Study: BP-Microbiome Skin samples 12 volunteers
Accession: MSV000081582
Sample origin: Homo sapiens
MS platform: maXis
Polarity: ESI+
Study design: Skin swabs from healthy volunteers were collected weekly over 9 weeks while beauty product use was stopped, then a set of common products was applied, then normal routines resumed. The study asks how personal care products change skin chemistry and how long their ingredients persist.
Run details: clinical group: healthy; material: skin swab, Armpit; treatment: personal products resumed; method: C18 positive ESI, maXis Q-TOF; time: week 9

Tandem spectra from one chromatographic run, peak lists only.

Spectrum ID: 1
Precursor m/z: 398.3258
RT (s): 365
#mz	intensity
147.1128	30.6
159.9808	28.2
179.0725	20.0
195.1171	15.3
237.2211	37.1
239.0907	13.5
255.1353	3.5
296.2914	42.9
315.0081	28.8
328.1079	21.8
329.2035	14.1
329.2359	28.8
339.2484	15.9
341.2578	23.5
378.9341	32.3
380.3208	34.1
393.9041	15.9
398.3201	100.0
//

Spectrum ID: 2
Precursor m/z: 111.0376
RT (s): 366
#mz	intensity
79.0172	78.9
97.0172	70.0
99.0091	51.1
99.0843	48.9
108.0175	100.0
//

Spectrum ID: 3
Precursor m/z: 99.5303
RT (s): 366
#mz	intensity
79.0173	49.6
80.1416	21.9
84.7092	56.2
88.0216	51.2
92.5298	53.7
97.0253	48.8
99.5333	100.0
//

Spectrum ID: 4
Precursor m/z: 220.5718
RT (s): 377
#mz	intensity
90.9758	48.4
105.0319	54.1
106.0392	41.0
160.9906	50.8
161.0912	51.7
163.0782	49.2
164.0010	14.8
178.1293	43.4
178.9953	32.0
186.1805	26.2
197.1354	15.6
209.0603	100.0
215.0272	42.6
218.0695	71.3
//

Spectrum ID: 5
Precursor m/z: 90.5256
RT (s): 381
#mz	intensity
88.0196	100.0
//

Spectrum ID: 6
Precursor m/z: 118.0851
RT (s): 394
#mz	intensity
117.9722	16.6
118.0305	14.1
118.0860	100.0
//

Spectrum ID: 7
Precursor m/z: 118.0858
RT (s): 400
#mz	intensity
109.0281	18.3
118.0856	100.0
//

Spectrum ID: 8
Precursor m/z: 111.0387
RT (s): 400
#mz	intensity
86.2106	16.9
88.0234	98.6
98.8470	18.3
99.5122	97.1
99.5280	88.7
108.5180	100.0
109.5164	71.8
//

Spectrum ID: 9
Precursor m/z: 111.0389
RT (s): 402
#mz	intensity
90.5253	73.6
97.0116	48.6
97.0273	29.9
98.5088	55.6
99.5122	56.2
99.5278	43.1
102.8878	4.2
107.5161	42.4
108.5153	100.0
108.6403	6.2
109.5269	36.1
//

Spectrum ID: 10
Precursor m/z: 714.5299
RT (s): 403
#mz	intensity
88.0160	70.6
97.0665	63.6
157.1220	100.0
191.9399	77.7
215.1764	89.4
216.1719	58.8
242.2212	56.5
273.2217	56.5
289.2106	60.0
311.2938	94.1
385.9206	77.7
389.2864	81.2
389.7769	75.3
536.8279	81.2
562.5065	56.5
563.4074	75.3
585.2305	56.5
697.5123	56.5
//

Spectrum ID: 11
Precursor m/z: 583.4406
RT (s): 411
#mz	intensity
85.1141	61.4
113.1345	57.9
134.9806	57.9
135.0891	52.6
143.1091	65.8
177.1125	100.0
221.1277	50.0
235.0568	56.2
265.1485	57.0
283.1672	94.7
285.1779	59.7
293.2271	64.9
297.2405	52.6
301.2743	60.5
353.2266	52.6
503.3172	69.3
572.9885	59.7
583.4488	74.6
//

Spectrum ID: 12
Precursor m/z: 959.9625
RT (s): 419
#mz	intensity
140.0742	72.7
208.8862	38.2
259.1361	57.3
289.0785	40.9
291.2356	50.9
295.0612	40.0
314.8567	42.7
337.1721	52.7
396.8215	46.4
423.7603	41.8
427.2041	73.6
428.2079	57.3
488.8290	41.8
676.1210	43.6
784.6119	39.1
893.3295	40.0
957.2856	44.6
959.9639	100.0
//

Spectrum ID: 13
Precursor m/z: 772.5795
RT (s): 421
#mz	intensity
101.0943	11.6
115.0200	6.5
115.0774	8.3
140.0672	6.5
157.1209	20.4
158.1221	11.4
160.0716	7.1
215.1606	10.6
216.1631	7.5
373.2714	7.4
380.3795	6.5
390.1850	7.0
390.8411	6.4
427.1968	8.0
467.3324	7.3
708.0415	6.8
755.5536	8.0
772.5786	100.0
//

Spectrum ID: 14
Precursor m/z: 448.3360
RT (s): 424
#mz	intensity
89.0590	42.0
99.1140	41.4
102.0667	43.2
113.1409	45.1
133.0835	44.4
155.0981	38.3
166.0873	48.8
188.1001	40.7
199.1229	40.1
340.1867	43.8
340.7202	51.9
342.7728	61.1
348.7208	47.5
369.2927	100.0
439.8327	66.7
440.3140	48.8
442.2930	45.7
442.3252	43.2
//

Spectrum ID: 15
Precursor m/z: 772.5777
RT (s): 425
#mz	intensity
99.0798	25.4
115.0742	9.8
145.0753	10.6
147.1032	10.6
157.1223	31.1
158.1243	10.0
159.1272	9.7
215.1666	32.9
233.9699	12.1
234.1767	9.5
273.2007	19.2
292.2372	11.3
311.2620	11.3
353.2152	10.5
389.2939	12.9
482.2322	10.0
755.5624	14.4
772.5770	100.0
//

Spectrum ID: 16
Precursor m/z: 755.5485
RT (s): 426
#mz	intensity
99.0799	29.1
111.0865	21.9
128.9588	24.0
140.0694	22.4
157.1230	100.0
215.1635	30.0
247.0590	27.9
277.1513	22.4
337.1173	27.9
414.9388	30.8
474.2592	24.5
530.1741	22.4
541.3461	30.8
581.9164	31.6
751.5026	51.5
752.5117	72.6
752.6174	24.9
753.5161	72.2
//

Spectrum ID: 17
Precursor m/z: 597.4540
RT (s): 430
#mz	intensity
85.1068	13.1
89.0560	26.3
90.0624	13.6
99.1161	13.6
127.1480	13.6
133.0844	29.4
133.1163	13.6
134.0837	13.1
161.1196	14.6
177.1116	31.9
183.2184	16.3
205.1481	14.6
221.1387	15.6
227.2339	14.4
315.2893	22.6
415.2469	16.3
466.3832	13.4
597.4526	100.0
//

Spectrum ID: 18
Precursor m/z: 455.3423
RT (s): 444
#mz	intensity
89.0598	48.8
107.0837	61.2
117.0906	51.2
133.0854	89.9
141.1610	58.9
177.1179	100.0
232.1341	48.1
254.1429	49.6
256.8692	58.2
293.1046	55.0
340.2108	61.2
351.2122	67.4
435.3598	50.4
446.8308	50.4
447.3190	56.6
447.8279	58.9
449.2973	55.8
453.2165	55.8
//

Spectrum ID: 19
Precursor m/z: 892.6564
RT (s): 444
#mz	intensity
88.0496	27.1
117.0952	25.2
131.0738	34.8
133.0892	34.8
177.1101	26.7
189.1519	26.7
295.2151	26.7
298.0397	22.4
341.0601	25.7
387.0031	24.3
425.1941	28.1
504.1819	22.9
552.7191	26.2
676.2301	23.3
719.7587	31.4
782.6537	28.1
826.5251	26.7
892.6604	100.0
//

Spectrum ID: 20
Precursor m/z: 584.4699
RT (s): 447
#mz	intensity
83.0488	41.8
97.0977	46.3
99.1199	35.8
113.1344	36.6
130.1557	37.3
133.0869	49.2
155.1772	48.5
177.1121	41.0
211.1043	35.8
213.1165	39.6
221.1275	45.5
301.1499	44.8
331.1578	45.5
338.2679	38.8
371.2399	73.9
442.2205	35.8
523.4485	40.3
584.4658	100.0
//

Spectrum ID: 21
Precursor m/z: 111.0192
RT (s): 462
#mz	intensity
97.0076	100.0
97.0254	60.8
98.9578	63.5
101.0091	72.9
107.0096	100.0
//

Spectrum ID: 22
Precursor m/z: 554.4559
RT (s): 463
#mz	intensity
89.0630	24.2
133.0888	24.9
158.9692	25.3
161.1194	20.1
283.1705	24.9
313.2115	20.9
327.2054	19.8
336.8217	20.1
356.9237	22.7
379.1357	20.1
465.3831	25.6
497.8496	21.2
498.3687	23.4
536.6248	20.9
536.9880	23.1
537.4424	33.3
544.0089	24.2
554.4555	100.0
//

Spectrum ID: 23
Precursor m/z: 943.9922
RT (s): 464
#mz	intensity
99.0793	27.1
115.0839	26.6
140.0679	26.6
157.1199	24.3
215.1664	29.9
270.9808	22.0
369.8263	19.2
478.1592	20.1
505.1728	20.6
579.6312	21.5
669.7471	19.2
680.6255	30.4
707.1420	18.7
722.1921	18.2
778.4930	19.2
829.8940	19.2
928.0566	19.6
943.9866	100.0
//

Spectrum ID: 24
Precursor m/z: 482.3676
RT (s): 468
#mz	intensity
99.0819	89.2
101.0961	67.5
117.0900	46.7
149.0871	43.3
157.1230	85.0
158.1241	73.3
206.1396	77.5
215.1618	100.0
234.1769	40.0
235.1667	47.5
251.1222	46.7
271.2134	54.2
293.1995	55.8
299.8718	40.0
320.2415	51.7
407.3412	41.7
468.8507	40.0
473.8485	45.8
//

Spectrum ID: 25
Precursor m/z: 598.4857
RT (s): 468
#mz	intensity
81.0322	33.5
108.0858	39.7
117.0871	100.0
133.0838	37.4
140.0698	33.0
140.8707	34.6
155.0685	54.2
166.1249	42.5
175.1231	34.6
179.8291	33.5
210.8996	31.8
222.0096	41.9
371.2180	42.5
379.1244	39.1
475.3903	35.7
481.3905	37.4
581.4591	68.2
582.4658	58.1
//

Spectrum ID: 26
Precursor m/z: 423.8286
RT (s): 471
#mz	intensity
81.0299	66.1
108.1106	21.9
115.1131	100.0
117.0898	83.9
118.0965	23.2
173.1538	84.5
175.1316	93.8
214.1454	22.9
231.1908	44.5
233.1755	88.1
251.1885	22.6
289.2326	23.2
291.2154	36.5
305.2661	21.0
368.2992	22.3
405.3609	69.3
406.3637	26.8
408.3008	36.1
//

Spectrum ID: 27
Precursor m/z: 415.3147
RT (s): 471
#mz	intensity
99.0805	16.7
115.0689	22.1
115.1088	27.8
116.1164	40.9
117.0897	100.0
122.0622	19.9
134.9992	22.1
160.1396	17.8
173.1539	28.1
175.1307	32.4
232.1917	25.6
233.1777	18.2
274.0331	17.1
291.2167	17.1
301.1435	22.1
309.2280	19.6
413.3223	33.1
413.4029	18.2
//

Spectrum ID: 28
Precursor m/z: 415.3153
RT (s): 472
#mz	intensity
99.0832	35.9
101.0946	15.8
115.1095	64.9
116.1134	18.3
117.0900	100.0
118.0932	15.0
135.0984	15.0
145.1256	20.6
159.9709	16.0
173.1137	14.0
173.1510	21.4
174.1353	17.6
175.1332	59.8
176.1390	14.0
233.1697	21.4
291.2084	19.6
345.1952	15.5
413.3357	19.8
//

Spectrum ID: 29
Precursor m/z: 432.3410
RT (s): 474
#mz	intensity
76.0790	14.6
114.8920	12.8
115.1105	100.0
117.0907	49.5
173.1536	95.0
175.1321	41.4
185.1357	22.4
214.1511	45.7
231.1919	51.8
233.1773	38.1
243.1709	25.1
249.2245	16.6
272.2014	16.6
349.2557	16.6
403.3901	13.7
405.3161	13.5
424.3174	16.8
429.2849	13.7
//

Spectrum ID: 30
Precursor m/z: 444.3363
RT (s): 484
#mz	intensity
101.1004	19.6
108.0879	18.9
115.1104	54.1
117.0906	100.0
121.1043	28.1
137.1094	27.0
158.9619	19.6
159.1373	29.2
173.1549	56.7
174.8181	22.2
175.1308	41.8
233.1723	63.3
235.1850	23.0
246.0728	19.6
291.2160	21.5
367.2703	20.0
385.2285	22.2
436.2757	27.4
//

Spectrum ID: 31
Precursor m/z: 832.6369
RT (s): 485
#mz	intensity
89.0599	18.0
90.0683	18.0
113.0607	15.7
125.0297	18.0
134.0885	18.9
173.0799	16.0
175.0995	21.9
175.1332	16.0
177.1109	34.6
221.1457	16.6
259.1557	17.7
284.9198	17.7
286.8020	16.6
542.1196	16.6
773.1454	16.6
785.6156	25.4
829.6262	17.7
832.6428	100.0
//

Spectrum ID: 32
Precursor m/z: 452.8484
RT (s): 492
#mz	intensity
81.0339	34.0
87.0426	33.6
115.0775	25.6
115.1122	70.2
117.0935	27.9
117.9679	23.3
137.1067	24.8
173.1561	100.0
214.1654	26.3
241.2072	30.2
243.1810	23.3
275.2581	24.0
290.2534	24.8
291.2057	27.5
357.9045	23.7
360.2589	23.7
435.3539	24.4
435.3954	26.3
//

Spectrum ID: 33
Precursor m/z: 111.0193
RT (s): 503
#mz	intensity
99.5123	47.3
100.5092	100.0
108.5141	65.4
109.0158	40.2
109.5173	97.7
//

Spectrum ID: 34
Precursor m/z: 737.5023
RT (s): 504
#mz	intensity
90.9780	55.0
184.8867	43.3
186.9005	51.7
310.2217	41.7
312.0486	56.7
337.1092	100.0
340.9282	48.3
372.1281	40.0
399.2454	40.8
445.4210	49.2
484.2170	52.5
628.7796	43.3
643.3691	45.8
668.2725	47.5
670.7775	40.8
710.7319	43.3
722.5887	56.7
733.7626	43.3
//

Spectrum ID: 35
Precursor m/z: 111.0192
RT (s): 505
#mz	intensity
100.0128	100.0
109.0200	80.6
111.0155	64.2
//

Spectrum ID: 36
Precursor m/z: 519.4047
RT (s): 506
#mz	intensity
81.0286	22.5
101.0968	17.0
115.1108	100.0
117.0910	34.5
137.1068	17.1
173.1545	55.1
174.1491	11.5
175.1279	23.3
214.1571	12.5
231.1949	29.4
243.1816	17.0
261.7188	11.6
269.7173	19.7
272.1866	15.8
289.2261	11.3
327.7637	11.6
511.3834	13.9
513.3649	16.2
//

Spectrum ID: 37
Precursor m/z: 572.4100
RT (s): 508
#mz	intensity
99.0817	91.6
100.0853	66.5
101.0965	39.8
117.0906	38.2
157.1217	69.6
158.1332	40.3
175.1265	100.0
177.1217	69.1
206.1412	63.3
233.1695	68.1
235.1576	56.5
264.1783	39.3
270.7058	43.5
276.2256	48.7
290.7338	35.1
295.1795	36.1
465.3377	43.5
569.4191	49.7
//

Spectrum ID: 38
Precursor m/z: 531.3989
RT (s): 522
#mz	intensity
90.9761	10.1
99.0796	16.4
101.0940	17.4
115.1111	98.9
117.0903	100.0
118.0956	16.7
137.1045	9.1
173.1530	59.9
175.1332	39.4
176.1378	17.1
231.1537	9.4
231.1926	14.1
233.1771	50.9
261.2089	10.0
291.2141	19.3
349.2581	15.4
524.3669	9.1
529.4129	12.7
//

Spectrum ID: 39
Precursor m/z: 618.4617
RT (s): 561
#mz	intensity
99.0806	18.4
108.0869	15.1
115.0738	9.4
115.1111	75.7
116.1148	14.3
117.0901	100.0
173.1215	11.5
173.1537	78.8
174.1562	26.0
175.1321	58.3
175.1623	8.8
176.1364	10.3
231.1962	13.1
233.1765	50.8
291.2176	21.3
349.2552	10.4
350.2589	13.2
483.3419	9.1
//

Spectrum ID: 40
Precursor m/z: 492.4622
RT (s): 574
#mz	intensity
90.9761	34.4
112.1177	48.5
117.0931	35.0
120.9862	33.7
125.1364	27.0
154.9200	30.7
155.1750	62.0
158.9671	44.2
218.9164	40.5
284.3098	41.1
297.8236	30.7
298.8675	36.8
300.7848	33.1
318.7917	28.2
360.7463	29.4
450.2207	31.9
475.4287	100.0
476.4330	69.9
//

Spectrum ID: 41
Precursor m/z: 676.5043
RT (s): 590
#mz	intensity
87.0415	18.2
99.0799	21.9
101.0959	20.2
115.1102	100.0
116.0775	12.0
117.0904	60.3
118.0917	21.2
173.1540	55.2
174.1536	21.2
175.1330	56.8
176.1411	13.6
231.1930	18.4
232.2009	18.2
233.1769	28.5
291.2200	21.2
349.2627	16.4
354.9551	12.0
367.2698	15.0
//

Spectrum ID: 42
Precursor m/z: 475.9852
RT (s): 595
#mz	intensity
191.1093	41.9
193.7843	42.6
228.1325	40.3
231.1238	53.5
231.8043	44.2
241.1213	48.8
249.0665	45.0
251.0343	49.6
261.1357	57.4
264.1173	39.5
290.1528	100.0
307.1125	75.2
367.1672	52.7
368.2041	42.6
473.3115	96.9
473.9764	44.2
474.0135	39.5
474.3249	56.6
//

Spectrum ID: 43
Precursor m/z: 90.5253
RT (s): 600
#mz	intensity
74.9312	5.6
79.0160	52.0
87.0005	8.1
88.0215	100.0
88.1196	2.7
//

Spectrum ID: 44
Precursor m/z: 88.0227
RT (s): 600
#mz	intensity
79.0164	75.1
81.9366	14.1
86.0042	38.4
88.0228	100.0
//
